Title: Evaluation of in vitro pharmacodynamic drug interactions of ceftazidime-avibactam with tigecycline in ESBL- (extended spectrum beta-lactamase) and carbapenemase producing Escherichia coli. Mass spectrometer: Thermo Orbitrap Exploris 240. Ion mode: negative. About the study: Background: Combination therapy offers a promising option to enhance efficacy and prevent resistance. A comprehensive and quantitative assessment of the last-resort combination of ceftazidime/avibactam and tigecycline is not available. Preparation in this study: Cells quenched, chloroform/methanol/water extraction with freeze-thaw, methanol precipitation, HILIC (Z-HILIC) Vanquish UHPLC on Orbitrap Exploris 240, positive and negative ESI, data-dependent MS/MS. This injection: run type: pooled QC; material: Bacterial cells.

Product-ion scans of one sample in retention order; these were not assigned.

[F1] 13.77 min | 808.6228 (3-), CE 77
strong (>30%): 214.0721 304.0536 1251.4751 233.6812 1706.9746 1041.9847 1012.6967 758.3932 309.5734 254.7549

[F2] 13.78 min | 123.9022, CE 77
strong (>30%): 123.9024
weak (<5%): 94.0307 57.2505 51.1441

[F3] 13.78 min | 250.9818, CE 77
strong (>30%): 236.1920 99.3072 99.3240 100.7697 57.8208

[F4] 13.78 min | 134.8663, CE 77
strong (>30%): 134.8658
medium (5-30%): 99.9261
weak (<5%): 63.6150 65.1037 96.5393 53.5250 96.4162 46.5282 45.3118 95.1548

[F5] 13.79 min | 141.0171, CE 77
strong (>30%): 59.0140

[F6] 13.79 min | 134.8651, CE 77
strong (>30%): 134.8659
medium (5-30%): 99.9260
weak (<5%): 50.5726 97.1819 110.7997 59.4609 75.2768

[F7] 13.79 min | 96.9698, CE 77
strong (>30%): 78.9593
medium (5-30%): 96.9699 79.9577

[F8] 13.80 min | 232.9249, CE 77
strong (>30%): 214.9151 232.9253 154.9477
medium (5-30%): 112.0948

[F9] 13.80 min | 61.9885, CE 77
strong (>30%): 61.9885
medium (5-30%): 45.9935

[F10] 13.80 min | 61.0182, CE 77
strong (>30%): 61.0182

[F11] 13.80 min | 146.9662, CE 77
strong (>30%): 61.9885
medium (5-30%): 129.0199 45.9935

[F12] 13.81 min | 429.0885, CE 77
strong (>30%): 128.0359 143.0466 304.0597 160.8494 367.8920

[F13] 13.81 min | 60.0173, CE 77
strong (>30%): 60.0174

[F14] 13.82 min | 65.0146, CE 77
strong (>30%): 65.0147
medium (5-30%): 42.2789

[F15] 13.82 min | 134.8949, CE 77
strong (>30%): 134.8949
medium (5-30%): 99.9260
weak (<5%): 41.0672

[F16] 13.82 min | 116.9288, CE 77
strong (>30%): 116.9288 99.9260
medium (5-30%): 73.0298
weak (<5%): 75.9854

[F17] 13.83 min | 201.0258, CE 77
strong (>30%): 59.0140
medium (5-30%): 66.5440 201.0256 133.3136 59.3127 165.6886 51.3524 53.6479

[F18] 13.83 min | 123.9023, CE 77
strong (>30%): 123.9023
weak (<5%): 43.3055 47.6989 113.2388 89.7444 49.2630

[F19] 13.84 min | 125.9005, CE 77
strong (>30%): 125.9000
weak (<5%): 77.1092

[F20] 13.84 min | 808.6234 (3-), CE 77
strong (>30%): 214.0722 1536.9656 1484.1167 397.7088

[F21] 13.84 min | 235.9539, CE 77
strong (>30%): 59.0141 75.3221 153.9027 112.3976 71.0427

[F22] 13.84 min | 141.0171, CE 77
strong (>30%): 59.0140

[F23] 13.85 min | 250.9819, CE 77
strong (>30%): 234.7024 61.3393 187.4298 185.5710 86.2095 75.2751

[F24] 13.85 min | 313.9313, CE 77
strong (>30%): 61.9885
medium (5-30%): 94.8609 55.4576 207.5497 310.8912 53.7133 82.6035

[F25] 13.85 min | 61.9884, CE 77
strong (>30%): 61.9885
medium (5-30%): 45.9935

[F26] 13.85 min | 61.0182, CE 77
strong (>30%): 61.0182

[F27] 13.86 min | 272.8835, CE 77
strong (>30%): 116.9287 99.9261
medium (5-30%): 272.8837 133.5666

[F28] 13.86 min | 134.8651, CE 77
strong (>30%): 134.8659
medium (5-30%): 99.9259
weak (<5%): 101.0922

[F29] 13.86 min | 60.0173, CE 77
strong (>30%): 60.0173

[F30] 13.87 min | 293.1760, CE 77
strong (>30%): 221.1552 236.1053 220.1469
medium (5-30%): 91.7706 65.6487 52.4963 241.5528 57.6434 66.4635 56.5846 63.5429 57.8707 109.2304 63.7360 127.4125

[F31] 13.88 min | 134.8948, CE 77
strong (>30%): 134.8948
medium (5-30%): 99.9259
weak (<5%): 58.9590

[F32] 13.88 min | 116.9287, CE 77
strong (>30%): 116.9287 99.9260
medium (5-30%): 73.0297
weak (<5%): 113.1026

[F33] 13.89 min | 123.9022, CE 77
strong (>30%): 123.9023
weak (<5%): 94.0299 68.9077 114.1556

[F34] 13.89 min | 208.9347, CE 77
strong (>30%): 140.3408 122.9860

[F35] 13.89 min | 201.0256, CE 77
strong (>30%): 59.0139
medium (5-30%): 201.0270 66.8614 83.2128 93.6947 97.7062 95.2896 50.7534

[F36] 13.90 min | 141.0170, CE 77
strong (>30%): 59.0139

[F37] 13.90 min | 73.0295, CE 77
strong (>30%): 73.0296

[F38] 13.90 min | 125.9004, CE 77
strong (>30%): 125.8999
weak (<5%): 61.4660 46.1840 116.9384 84.8854 72.2377 48.6755 61.3223 102.4901

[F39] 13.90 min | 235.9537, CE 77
strong (>30%): 59.0140 75.5289 129.7541

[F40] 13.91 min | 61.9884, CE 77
strong (>30%): 61.9885
medium (5-30%): 45.9935

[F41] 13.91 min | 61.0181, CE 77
strong (>30%): 61.0182

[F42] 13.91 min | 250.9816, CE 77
strong (>30%): 158.2024 139.1617 163.1035 73.0875 115.9973

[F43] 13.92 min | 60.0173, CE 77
strong (>30%): 60.0173

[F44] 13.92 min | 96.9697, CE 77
strong (>30%): 78.9592 96.9698
medium (5-30%): 79.9576

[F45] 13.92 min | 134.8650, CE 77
strong (>30%): 134.8658
medium (5-30%): 99.9258
weak (<5%): 66.7454

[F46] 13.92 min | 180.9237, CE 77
strong (>30%): 83.0254
medium (5-30%): 142.9402 92.6463 41.2046 128.1640 67.4996 51.6835 58.6168 168.6378

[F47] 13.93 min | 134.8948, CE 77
strong (>30%): 134.8948
medium (5-30%): 99.9259

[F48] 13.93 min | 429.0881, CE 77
strong (>30%): 128.0355 229.0435 143.0464 304.0609 179.0462 427.4597
medium (5-30%): 396.3830

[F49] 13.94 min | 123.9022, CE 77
strong (>30%): 123.9022
weak (<5%): 94.0296 118.8769 50.4808 41.3662 40.3261 56.3199 49.7508 40.8711

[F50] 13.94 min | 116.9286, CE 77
strong (>30%): 116.9287 99.9260
medium (5-30%): 73.0297
weak (<5%): 103.8675 74.0708 73.0694 58.9242

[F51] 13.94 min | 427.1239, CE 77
strong (>30%): 227.0443
medium (5-30%): 427.1213 78.9594
weak (<5%): 273.8532

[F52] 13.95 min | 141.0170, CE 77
strong (>30%): 59.0139

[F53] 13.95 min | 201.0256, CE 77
strong (>30%): 59.0139
medium (5-30%): 157.0364 81.3694

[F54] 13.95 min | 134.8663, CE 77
strong (>30%): 134.8656
medium (5-30%): 99.9261
weak (<5%): 55.1997 45.3015 44.7173 42.3711

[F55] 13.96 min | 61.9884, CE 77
strong (>30%): 61.9885
medium (5-30%): 45.9935

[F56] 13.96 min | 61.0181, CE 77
strong (>30%): 61.0181

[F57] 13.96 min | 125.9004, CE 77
strong (>30%): 125.9000
weak (<5%): 57.4246 43.5935 56.0464 52.9122 45.2703 65.2094 44.3716 73.6609 46.7062

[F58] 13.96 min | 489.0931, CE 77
strong (>30%): 347.0848 267.0439 94.9514 370.8182 219.0231 117.8609 131.9233

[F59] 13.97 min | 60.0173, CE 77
strong (>30%): 60.0173

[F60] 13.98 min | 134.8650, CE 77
strong (>30%): 134.8656
medium (5-30%): 99.9262
